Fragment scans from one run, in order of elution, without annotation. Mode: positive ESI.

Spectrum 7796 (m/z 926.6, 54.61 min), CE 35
m=281.1;h=8
m=341.1;h=10
m=355.1;h=21
m=356.0;h=10
m=357.1;h=6
m=370.9;h=9
m=429.0;h=40
m=430.0;h=28
m=431.0;h=13
m=445.0;h=8
m=446.0;h=7
m=502.9;h=6
m=567.4;h=17
m=585.4;h=100
m=729.3;h=9
m=888.4;h=18
m=889.6;h=43
m=890.5;h=15

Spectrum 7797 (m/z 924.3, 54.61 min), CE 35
m=267.1;h=8
m=281.2;h=14
m=325.0;h=7
m=341.3;h=23
m=355.1;h=67
m=370.8;h=10
m=429.0;h=100
m=444.9;h=13
m=502.9;h=11
m=518.7;h=8
m=650.9;h=8
m=725.6;h=6
m=774.2;h=6
m=780.4;h=7
m=853.8;h=12
m=863.5;h=6
m=885.6;h=8
m=888.5;h=33

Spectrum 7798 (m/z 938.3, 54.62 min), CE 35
m=267.1;h=15
m=281.1;h=34
m=296.9;h=5
m=325.1;h=34
m=327.0;h=8
m=341.1;h=54
m=355.1;h=82
m=370.4;h=4
m=371.0;h=48
m=428.4;h=9
m=429.0;h=100
m=445.0;h=44
m=502.8;h=15
m=518.4;h=4
m=519.1;h=6
m=888.0;h=10
m=888.7;h=5
m=920.2;h=4

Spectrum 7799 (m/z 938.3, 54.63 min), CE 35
m=267.1;h=12
m=281.2;h=27
m=325.1;h=28
m=326.0;h=7
m=341.1;h=49
m=342.1;h=7
m=355.1;h=59
m=356.1;h=9
m=370.9;h=40
m=371.9;h=9
m=429.0;h=100
m=430.1;h=15
m=444.8;h=34
m=445.8;h=8
m=502.7;h=6
m=518.6;h=6
m=888.2;h=8
m=889.3;h=9

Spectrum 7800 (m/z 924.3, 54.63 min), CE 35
m=267.1;h=9
m=282.1;h=15
m=325.1;h=4
m=327.0;h=6
m=341.1;h=14
m=355.0;h=25
m=356.2;h=5
m=428.9;h=100
m=429.8;h=18
m=445.1;h=8
m=503.0;h=19
m=518.6;h=9
m=775.2;h=5
m=811.4;h=4
m=839.3;h=8
m=888.5;h=53
m=889.6;h=13
m=906.8;h=4

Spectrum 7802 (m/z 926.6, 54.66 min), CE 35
m=281.0;h=6
m=335.4;h=5
m=341.1;h=8
m=355.1;h=19
m=356.0;h=10
m=370.9;h=9
m=372.0;h=4
m=428.9;h=35
m=430.0;h=22
m=431.1;h=10
m=444.9;h=7
m=446.0;h=5
m=567.4;h=18
m=585.5;h=100
m=729.4;h=8
m=888.7;h=22
m=889.7;h=33
m=890.7;h=9

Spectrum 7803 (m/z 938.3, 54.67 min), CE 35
m=265.2;h=2
m=267.1;h=9
m=281.2;h=21
m=297.0;h=2
m=325.1;h=33
m=327.1;h=3
m=341.1;h=49
m=355.1;h=69
m=358.3;h=5
m=370.9;h=44
m=414.9;h=2
m=428.9;h=100
m=444.3;h=2
m=445.0;h=29
m=503.0;h=13
m=518.8;h=3
m=549.1;h=3
m=888.4;h=8

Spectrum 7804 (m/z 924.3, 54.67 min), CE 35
m=266.9;h=8
m=281.1;h=15
m=297.2;h=7
m=325.0;h=17
m=341.0;h=50
m=354.9;h=21
m=371.0;h=24
m=428.9;h=100
m=443.2;h=8
m=445.1;h=27
m=565.3;h=8
m=572.6;h=8
m=597.5;h=11
m=619.8;h=7
m=666.8;h=12
m=831.3;h=8
m=887.6;h=15
m=888.7;h=41

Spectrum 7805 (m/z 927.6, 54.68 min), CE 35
m=305.2;h=6
m=325.2;h=5
m=341.2;h=6
m=355.2;h=14
m=357.1;h=7
m=429.1;h=20
m=430.1;h=23
m=430.9;h=4
m=432.0;h=12
m=447.0;h=6
m=487.6;h=5
m=567.3;h=7
m=578.1;h=5
m=585.4;h=100
m=586.5;h=7
m=710.9;h=5
m=729.4;h=19
m=891.4;h=33

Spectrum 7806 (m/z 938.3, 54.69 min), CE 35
m=267.1;h=8
m=281.2;h=19
m=325.1;h=24
m=341.0;h=45
m=342.0;h=5
m=355.0;h=55
m=356.0;h=11
m=358.5;h=5
m=370.9;h=33
m=372.0;h=6
m=429.0;h=100
m=430.0;h=17
m=444.9;h=36
m=503.0;h=8
m=518.5;h=5
m=519.1;h=6
m=887.9;h=5
m=888.8;h=6

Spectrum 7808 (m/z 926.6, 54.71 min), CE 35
m=281.0;h=7
m=341.1;h=10
m=342.0;h=5
m=355.1;h=25
m=356.1;h=9
m=370.9;h=12
m=429.0;h=48
m=430.0;h=26
m=431.0;h=12
m=444.9;h=10
m=445.8;h=5
m=567.5;h=15
m=585.4;h=100
m=729.3;h=6
m=887.6;h=5
m=888.6;h=30
m=889.6;h=44
m=890.6;h=14

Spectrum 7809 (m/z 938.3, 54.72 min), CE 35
m=265.4;h=2
m=267.1;h=7
m=281.1;h=18
m=325.1;h=28
m=327.0;h=3
m=341.1;h=46
m=355.1;h=61
m=358.4;h=5
m=370.8;h=38
m=371.8;h=3
m=415.0;h=5
m=429.0;h=100
m=444.9;h=32
m=485.8;h=2
m=502.9;h=11
m=518.5;h=5
m=888.6;h=9
m=920.1;h=2

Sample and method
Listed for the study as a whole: Physcomitrium patens, blank sample
Instrument: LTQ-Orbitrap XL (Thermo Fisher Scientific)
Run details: strain: Gransden; tissue: gametophore; organism: Physcomitrium patens
Dataset: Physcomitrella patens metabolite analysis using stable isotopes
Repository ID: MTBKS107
